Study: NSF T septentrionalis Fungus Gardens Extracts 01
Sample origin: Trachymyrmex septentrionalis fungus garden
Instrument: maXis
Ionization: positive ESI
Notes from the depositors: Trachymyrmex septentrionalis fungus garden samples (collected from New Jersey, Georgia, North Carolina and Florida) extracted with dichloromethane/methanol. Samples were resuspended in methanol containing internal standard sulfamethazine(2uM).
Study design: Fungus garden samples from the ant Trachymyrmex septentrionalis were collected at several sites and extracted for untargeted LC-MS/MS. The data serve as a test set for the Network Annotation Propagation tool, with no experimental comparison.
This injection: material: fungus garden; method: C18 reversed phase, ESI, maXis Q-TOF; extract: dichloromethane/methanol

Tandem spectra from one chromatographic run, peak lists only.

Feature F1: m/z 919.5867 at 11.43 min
919.590; 94% / 917.608; 30% / 916.593; 34% / 915.577; 44% / 666.157; 45% / 645.239; 34% / 641.302; 60% / 640.286; 100% / 639.264; 69% / 625.259; 32% / 607.250; 37% / 577.652; 33% / 260.126; 31% / 189.141; 38%

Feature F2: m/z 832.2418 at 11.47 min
429.080; 22% / 416.037; 12% / 415.035; 23% / 360.028; 15% / 359.029; 18% / 357.068; 17% / 356.071; 31% / 355.069; 100% / 341.019; 13% / 300.064; 17% / 299.061; 100% / 282.054; 11% / 281.055; 19% / 239.094; 59%

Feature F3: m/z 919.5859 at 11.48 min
919.584; 92% / 902.520; 25% / 900.527; 38% / 645.232; 74% / 641.303; 36% / 640.325; 29% / 639.283; 37% / 601.511; 25% / 583.242; 24% / 575.502; 38% / 569.214; 100% / 363.152; 30% / 317.081; 26% / 217.056; 27%

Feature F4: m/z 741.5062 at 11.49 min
741.505; 100% / 739.594; 6% / 725.526; 9% / 705.443; 7% / 686.435; 7% / 668.593; 7% / 627.441; 8% / 624.559; 11% / 607.376; 8% / 517.406; 12% / 504.402; 7% / 320.263; 6% / 246.233; 6% / 231.206; 10%

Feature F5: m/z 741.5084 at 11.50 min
741.505; 100% / 739.675; 9% / 739.569; 6% / 739.458; 7% / 738.584; 8% / 603.413; 7% / 565.367; 7% / 462.277; 6% / 290.222; 9% / 277.246; 11% / 277.171; 6% / 267.114; 10% / 234.146; 10% / 217.078; 7%

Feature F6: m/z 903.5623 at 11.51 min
903.569; 92% / 901.559; 18% / 886.561; 37% / 885.556; 46% / 626.267; 45% / 625.265; 100% / 624.259; 23% / 608.263; 12% / 607.255; 30% / 566.243; 18% / 565.247; 31% / 563.221; 18% / 538.254; 24% / 225.044; 11%

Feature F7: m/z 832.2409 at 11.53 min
418.989; 14% / 416.038; 19% / 415.037; 25% / 360.032; 18% / 359.031; 33% / 357.065; 29% / 356.072; 39% / 355.069; 100% / 341.020; 15% / 299.062; 92% / 281.051; 23% / 239.094; 46% / 225.045; 29% / 221.085; 15%

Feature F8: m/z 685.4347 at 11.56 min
685.430; 100% / 667.665; 10% / 666.634; 30% / 649.641; 11% / 632.622; 8% / 553.327; 9% / 456.419; 9% / 421.136; 8% / 363.320; 8% / 318.301; 10% / 300.288; 10% / 282.277; 15% / 264.275; 10% / 234.230; 9%

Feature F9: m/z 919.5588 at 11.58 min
917.558; 41% / 902.551; 100% / 901.585; 34% / 901.536; 32% / 651.288; 37% / 622.281; 94% / 609.283; 39% / 578.290; 91% / 577.280; 30% / 546.239; 32% / 536.229; 57% / 534.261; 29% / 449.269; 39% / 343.108; 29%

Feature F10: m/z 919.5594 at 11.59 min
919.563; 100% / 903.547; 19% / 902.546; 38% / 901.547; 45% / 635.294; 18% / 623.300; 23% / 605.273; 23% / 604.262; 26% / 592.262; 25% / 591.260; 38% / 578.292; 67% / 563.262; 31% / 536.238; 29% / 506.262; 25%

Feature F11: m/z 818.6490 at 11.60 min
818.651; 100% / 767.740; 9% / 748.382; 10% / 706.527; 11% / 696.562; 13% / 683.920; 13% / 662.589; 11% / 594.422; 15% / 552.173; 11% / 551.417; 12% / 504.422; 11% / 407.177; 11% / 383.271; 9% / 346.277; 11%

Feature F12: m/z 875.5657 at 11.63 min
875.561; 53% / 873.565; 100% / 872.578; 19% / 871.547; 16% / 831.556; 21% / 649.466; 11% / 598.276; 16% / 597.280; 19% / 597.219; 11% / 595.258; 20% / 593.280; 12% / 587.427; 12% / 445.244; 9% / 247.250; 10%

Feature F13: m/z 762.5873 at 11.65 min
762.587; 100% / 758.592; 10% / 706.627; 23% / 650.463; 13% / 644.442; 13% / 604.458; 18% / 576.386; 12% / 549.403; 11% / 502.317; 11% / 495.344; 11% / 492.328; 16% / 488.220; 15% / 436.269; 12% / 399.152; 12%

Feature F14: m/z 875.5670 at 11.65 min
875.561; 52% / 873.553; 100% / 873.080; 19% / 871.560; 26% / 832.588; 14% / 665.868; 15% / 596.254; 28% / 595.256; 20% / 593.279; 29% / 558.361; 16% / 523.229; 17% / 361.028; 16% / 277.147; 15% / 197.104; 19%

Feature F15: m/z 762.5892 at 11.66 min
762.591; 100% / 760.607; 12% / 744.590; 9% / 707.644; 20% / 706.624; 11% / 650.468; 71% / 606.474; 21% / 549.391; 11% / 548.407; 10% / 433.307; 9% / 401.245; 10% / 294.043; 10% / 211.086; 13% / 208.132; 9%

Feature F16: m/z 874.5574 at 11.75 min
874.545; 100% / 872.570; 16% / 871.677; 21% / 871.562; 79% / 870.570; 54% / 711.550; 12% / 598.266; 13% / 597.299; 14% / 597.265; 17% / 593.318; 13% / 593.265; 38% / 592.266; 75% / 591.249; 37% / 553.284; 44%

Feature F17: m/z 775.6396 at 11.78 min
775.638; 100% / 773.680; 11% / 772.548; 12% / 743.578; 6% / 716.002; 7% / 707.625; 9% / 682.554; 10% / 650.373; 7% / 645.481; 11% / 492.369; 14% / 429.095; 7% / 416.035; 15% / 388.360; 9% / 361.027; 13%

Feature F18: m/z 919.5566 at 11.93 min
919.561; 90% / 917.594; 30% / 917.539; 100% / 901.569; 19% / 638.274; 20% / 624.250; 21% / 623.283; 21% / 609.264; 22% / 607.233; 23% / 552.272; 21% / 551.270; 26% / 504.244; 33% / 503.243; 59% / 367.278; 19%

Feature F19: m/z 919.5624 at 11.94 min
919.557; 100% / 917.713; 24% / 917.536; 81% / 901.528; 27% / 899.521; 47% / 873.537; 22% / 837.460; 19% / 642.282; 18% / 639.239; 23% / 607.261; 28% / 591.253; 17% / 535.263; 19% / 503.242; 33% / 245.154; 20%

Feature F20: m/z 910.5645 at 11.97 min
910.557; 100% / 907.523; 12% / 824.639; 7% / 781.600; 8% / 757.595; 11% / 635.285; 13% / 629.219; 8% / 616.257; 9% / 577.508; 7% / 575.503; 6% / 555.232; 8% / 540.252; 7% / 351.136; 7% / 311.206; 7%

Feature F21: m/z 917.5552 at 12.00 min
917.556; 74% / 902.567; 21% / 845.536; 19% / 641.285; 34% / 640.297; 16% / 640.250; 39% / 639.246; 100% / 622.235; 17% / 621.233; 21% / 607.259; 39% / 552.240; 29% / 551.279; 20% / 536.236; 23% / 503.245; 32%

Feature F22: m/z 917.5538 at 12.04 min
917.551; 70% / 901.542; 23% / 900.542; 23% / 899.536; 29% / 889.549; 17% / 640.251; 42% / 639.250; 100% / 622.234; 14% / 621.239; 14% / 607.253; 33% / 552.266; 39% / 552.228; 26% / 551.262; 53% / 503.244; 13%

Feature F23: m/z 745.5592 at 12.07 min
745.558; 100% / 743.678; 4% / 742.576; 4% / 634.442; 5% / 633.440; 22% / 603.533; 4% / 521.306; 6% / 399.320; 4% / 353.190; 4% / 275.161; 4% / 223.064; 5% / 197.087; 4% / 195.069; 4% / 187.149; 4%

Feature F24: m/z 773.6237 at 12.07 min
773.630; 62% / 771.604; 100% / 739.422; 20% / 492.378; 22% / 491.371; 29% / 489.347; 25% / 436.347; 13% / 435.349; 29% / 401.328; 14% / 355.074; 17% / 347.300; 16% / 299.072; 18% / 253.203; 17% / 205.158; 13%

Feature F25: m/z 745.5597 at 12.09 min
745.558; 100% / 652.752; 4% / 643.502; 3% / 634.437; 6% / 633.430; 18% / 627.515; 3% / 603.535; 9% / 544.042; 4% / 521.302; 7% / 491.369; 5% / 401.230; 5% / 239.054; 3% / 195.099; 4% / 177.060; 4%

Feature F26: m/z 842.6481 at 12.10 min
842.647; 100% / 840.628; 20% / 840.504; 15% / 839.617; 6% / 839.489; 36% / 730.521; 7% / 699.606; 6% / 627.535; 7% / 615.487; 8% / 613.479; 13% / 358.236; 7% / 357.012; 7% / 337.172; 6% / 252.875; 7%

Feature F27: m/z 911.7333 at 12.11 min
911.732; 100% / 909.710; 28% / 909.542; 37% / 907.698; 15% / 893.716; 17% / 824.645; 20% / 823.640; 21% / 781.590; 33% / 658.512; 14% / 633.260; 14% / 631.248; 36% / 599.494; 16% / 487.374; 13% / 403.296; 12%

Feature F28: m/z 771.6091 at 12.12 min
771.609; 100% / 726.433; 11% / 611.008; 10% / 577.521; 10% / 518.040; 10% / 489.355; 13% / 473.353; 11% / 465.255; 9% / 446.707; 9% / 367.800; 11% / 267.273; 9% / 248.896; 10% / 195.003; 25% / 175.148; 10%

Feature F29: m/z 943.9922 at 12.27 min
943.995; 100% / 870.595; 13% / 841.687; 17% / 816.652; 11% / 807.265; 13% / 729.020; 16% / 709.822; 11% / 700.899; 13% / 609.008; 12% / 588.009; 12% / 563.291; 13% / 436.207; 12% / 404.034; 13% / 250.941; 16%

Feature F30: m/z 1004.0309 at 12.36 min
984.941; 16% / 943.998; 100% / 821.450; 22% / 754.042; 13% / 738.097; 20% / 728.091; 20% / 721.957; 15% / 688.455; 14% / 470.246; 19% / 311.975; 15% / 265.877; 14% / 235.887; 17% / 220.915; 17% / 214.923; 13%

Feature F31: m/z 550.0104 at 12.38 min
540.996; 93% / 531.375; 78% / 503.681; 69% / 476.258; 77% / 468.212; 89% / 463.712; 69% / 446.182; 68% / 430.872; 100% / 399.479; 69% / 398.244; 92% / 373.278; 88% / 366.321; 91% / 284.035; 82% / 253.937; 85%

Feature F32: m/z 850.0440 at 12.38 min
810.026; 14% / 809.006; 21% / 807.996; 100% / 746.309; 11% / 711.821; 14% / 680.764; 17% / 582.170; 11% / 528.691; 14% / 444.885; 14% / 416.141; 13% / 324.908; 12% / 305.906; 13% / 282.882; 12% / 210.969; 13%

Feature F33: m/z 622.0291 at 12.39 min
622.023; 100% / 559.994; 9% / 559.208; 8% / 540.016; 9% / 536.723; 8% / 491.419; 9% / 475.996; 15% / 472.918; 10% / 467.773; 12% / 453.263; 11% / 432.923; 9% / 431.719; 13% / 372.935; 10% / 209.971; 10%

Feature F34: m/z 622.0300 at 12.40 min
622.027; 100% / 566.265; 10% / 540.012; 22% / 525.692; 11% / 516.378; 12% / 496.217; 10% / 492.862; 11% / 487.745; 16% / 460.203; 10% / 453.665; 12% / 439.518; 16% / 413.741; 11% / 406.764; 12% / 206.930; 11%

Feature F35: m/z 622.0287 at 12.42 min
622.028; 100% / 558.025; 9% / 554.708; 10% / 540.008; 18% / 513.855; 10% / 475.993; 21% / 465.993; 10% / 439.878; 13% / 393.970; 8% / 353.211; 9% / 294.956; 10% / 218.922; 10% / 212.915; 10% / 210.958; 9%

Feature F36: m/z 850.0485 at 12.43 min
822.100; 10% / 813.103; 11% / 807.995; 100% / 734.250; 10% / 725.825; 16% / 697.993; 15% / 661.451; 11% / 655.960; 12% / 651.135; 12% / 615.093; 11% / 613.119; 10% / 605.003; 11% / 572.371; 10% / 296.882; 11%

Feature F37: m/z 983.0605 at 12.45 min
944.008; 8% / 923.016; 10% / 922.012; 100% / 862.244; 7% / 817.802; 7% / 783.277; 7% / 782.941; 8% / 759.904; 8% / 681.531; 11% / 669.736; 8% / 430.830; 8% / 355.190; 8% / 295.056; 11% / 280.895; 8%

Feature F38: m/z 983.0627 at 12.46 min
923.994; 14% / 923.013; 36% / 922.016; 100% / 837.650; 16% / 800.627; 17% / 792.308; 10% / 784.255; 10% / 718.007; 12% / 709.631; 15% / 452.243; 10% / 406.935; 10% / 318.794; 11% / 307.079; 10% / 209.974; 11%

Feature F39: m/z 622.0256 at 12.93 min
622.028; 100% / 610.919; 10% / 602.030; 12% / 540.001; 18% / 530.828; 9% / 477.984; 13% / 458.039; 11% / 455.924; 16% / 437.780; 11% / 418.395; 17% / 376.926; 12% / 333.939; 10% / 289.915; 9% / 267.051; 10%

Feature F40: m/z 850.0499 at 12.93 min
808.988; 29% / 808.001; 100% / 752.181; 9% / 748.956; 12% / 691.713; 15% / 673.988; 9% / 623.277; 13% / 620.253; 11% / 607.674; 11% / 573.829; 12% / 560.820; 14% / 490.915; 9% / 474.708; 12% / 355.075; 12%

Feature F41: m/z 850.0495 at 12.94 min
809.013; 15% / 807.996; 100% / 699.463; 10% / 665.764; 13% / 652.677; 12% / 582.851; 13% / 581.140; 13% / 577.216; 13% / 576.184; 13% / 575.323; 12% / 470.951; 12% / 449.873; 15% / 205.086; 11% / 163.126; 10%

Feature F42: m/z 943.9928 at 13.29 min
943.985; 100% / 842.624; 9% / 828.096; 10% / 810.989; 7% / 769.938; 8% / 732.317; 8% / 725.515; 11% / 716.346; 8% / 672.446; 8% / 640.969; 8% / 621.955; 9% / 512.884; 11% / 504.840; 7% / 241.103; 7%

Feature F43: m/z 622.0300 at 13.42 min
622.026; 100% / 612.477; 11% / 605.917; 12% / 558.008; 17% / 540.010; 20% / 532.899; 18% / 530.750; 13% / 527.912; 15% / 455.986; 21% / 449.400; 14% / 400.955; 15% / 384.833; 16% / 354.913; 12% / 237.024; 12%

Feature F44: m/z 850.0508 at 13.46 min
810.693; 6% / 810.075; 9% / 809.006; 14% / 808.008; 100% / 777.836; 7% / 692.813; 11% / 675.993; 8% / 640.242; 9% / 635.973; 12% / 577.801; 7% / 568.178; 7% / 523.928; 14% / 502.831; 9% / 498.814; 7%

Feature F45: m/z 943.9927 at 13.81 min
943.989; 100% / 836.990; 12% / 800.866; 8% / 736.205; 9% / 722.668; 13% / 708.720; 7% / 702.834; 11% / 665.945; 10% / 656.114; 12% / 653.801; 7% / 611.763; 9% / 520.866; 7% / 458.859; 8% / 298.920; 10%

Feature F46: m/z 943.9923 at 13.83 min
943.998; 100% / 922.053; 10% / 755.959; 12% / 743.783; 11% / 678.631; 12% / 676.861; 8% / 667.089; 14% / 556.749; 11% / 551.782; 17% / 490.925; 12% / 475.087; 12% / 449.009; 10% / 424.480; 9% / 239.940; 9%

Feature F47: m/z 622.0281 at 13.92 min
622.030; 100% / 543.233; 12% / 539.999; 17% / 535.042; 7% / 512.822; 10% / 474.022; 12% / 455.978; 7% / 436.961; 7% / 432.342; 13% / 407.900; 8% / 363.883; 12% / 352.935; 13% / 338.209; 6% / 290.007; 8%

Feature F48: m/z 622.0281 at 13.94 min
622.026; 100% / 540.003; 34% / 486.869; 12% / 477.992; 11% / 475.997; 12% / 470.850; 8% / 448.904; 8% / 415.971; 17% / 414.952; 11% / 412.405; 12% / 405.107; 14% / 397.004; 12% / 385.854; 17% / 373.923; 11%

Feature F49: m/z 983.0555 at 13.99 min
948.401; 10% / 923.065; 12% / 922.994; 18% / 922.086; 15% / 922.010; 100% / 874.902; 16% / 857.752; 15% / 845.077; 16% / 761.919; 10% / 744.711; 10% / 742.700; 11% / 718.956; 10% / 546.825; 10% / 514.865; 12%
